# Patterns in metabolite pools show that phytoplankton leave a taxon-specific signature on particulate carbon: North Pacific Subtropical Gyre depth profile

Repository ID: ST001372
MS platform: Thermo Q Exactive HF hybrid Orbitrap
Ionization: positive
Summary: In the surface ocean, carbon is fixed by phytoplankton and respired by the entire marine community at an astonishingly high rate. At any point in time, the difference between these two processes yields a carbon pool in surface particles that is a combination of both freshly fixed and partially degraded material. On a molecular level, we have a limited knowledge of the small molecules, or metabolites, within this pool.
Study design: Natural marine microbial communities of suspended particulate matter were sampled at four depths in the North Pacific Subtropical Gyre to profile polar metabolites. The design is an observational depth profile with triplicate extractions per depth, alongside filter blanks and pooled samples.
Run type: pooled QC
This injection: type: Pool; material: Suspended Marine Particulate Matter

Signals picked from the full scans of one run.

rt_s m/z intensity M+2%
256 405.176 1.4e5 -
257 111.021 3.6e5 -
257 123.046 5.3e4 -
257 94.546 1.3e5 -
257 153.055 1.1e5 -
257 94.547 8.0e4 -
258 141.047 4.4e5 -
258 111.044 2.2e5 -
258 129.055 2.0e5 -
258 115.039 1.9e5 -
258 145.050 1.8e5 -
258 109.029 1.3e5 -
258 126.055 1.2e5 -
258 141.055 6.1e4 -
258 171.102 5.1e4 -
259 156.991 2.0e5 -
260 123.046 5.5e4 -
261 370.208 1.5e5 -
261 371.132 1.2e5 -
261 394.208 9.3e4 -
261 474.255 5.9e4 -
261 375.163 5.0e4 -
261 366.176 4.6e4 -
261 440.213 5.8e4 -
263 496.223 1.3e5 -
263 428.213 4.8e4 -
264 111.021 3.4e5 -
265 447.184 1.1e5 -
265 442.229 5.3e4 -
265 470.260 5.1e4 -
265 421.771 5.1e4 -
267 141.047 6.0e5 -
267 111.044 2.3e5 -
267 260.128 1.7e5 -
267 129.055 1.7e5 -
267 115.039 1.3e5 -
267 110.060 1.3e5 -
267 126.055 1.2e5 -
267 109.029 1.1e5 -
267 145.050 1.1e5 -
267 171.102 4.8e4 -
268 348.156 1.3e5 -
269 111.044 6.1e5 -
269 141.047 5.7e5 -
269 129.055 3.9e5 -
269 115.039 3.7e5 -
269 109.029 2.7e5 -
269 99.045 2.6e5 -
269 145.050 2.4e5 -
269 231.116 2.0e5 -
269 126.055 1.4e5 -
269 168.066 1.1e5 -
269 141.055 9.3e4 -
269 288.182 7.9e4 -
269 171.102 5.4e4 -
269 123.046 7.2e4 -
269 280.176 5.6e4 -
269 520.334 5.4e4 -
272 111.021 3.6e5 -
272 112.051 5.6e4 -
272 111.044 4.2e5 -
272 141.047 3.5e5 -
272 109.029 2.5e5 -
272 113.024 1.3e5 -
272 115.039 1.3e5 -
272 145.050 1.3e5 -
272 126.055 1.0e5 -
272 123.049 4.0e5 -
272 422.239 1.7e5 -
272 456.163 1.5e5 -
272 359.170 1.4e5 -
272 394.208 6.7e4 -
272 301.128 5.5e4 -
273 442.590 9.1e4 -
274 111.021 3.6e5 -
274 340.260 8.7e4 -
275 141.047 2.4e5 -
275 111.044 1.8e5 -
275 129.055 8.6e4 -
275 99.045 4.5e5 -
275 382.208 7.0e4 -
276 180.054 1.2e5 -
276 303.144 1.2e5 -
276 364.197 7.0e4 -
276 359.110 4.9e4 -
276 401.179 1.4e5 -
276 396.223 1.2e5 -
276 424.254 6.6e4 -
276 361.186 5.7e4 -
277 359.208 4.9e4 -
278 419.190 6.1e4 -
278 340.197 8.0e4 -
278 345.152 6.2e4 -
279 447.246 7.4e4 -
280 542.294 7.6e4 -
280 336.192 4.8e4 -
281 281.223 5.1e4 -
281 111.044 5.2e5 -
281 141.047 5.0e5 -
281 111.021 3.8e5 -
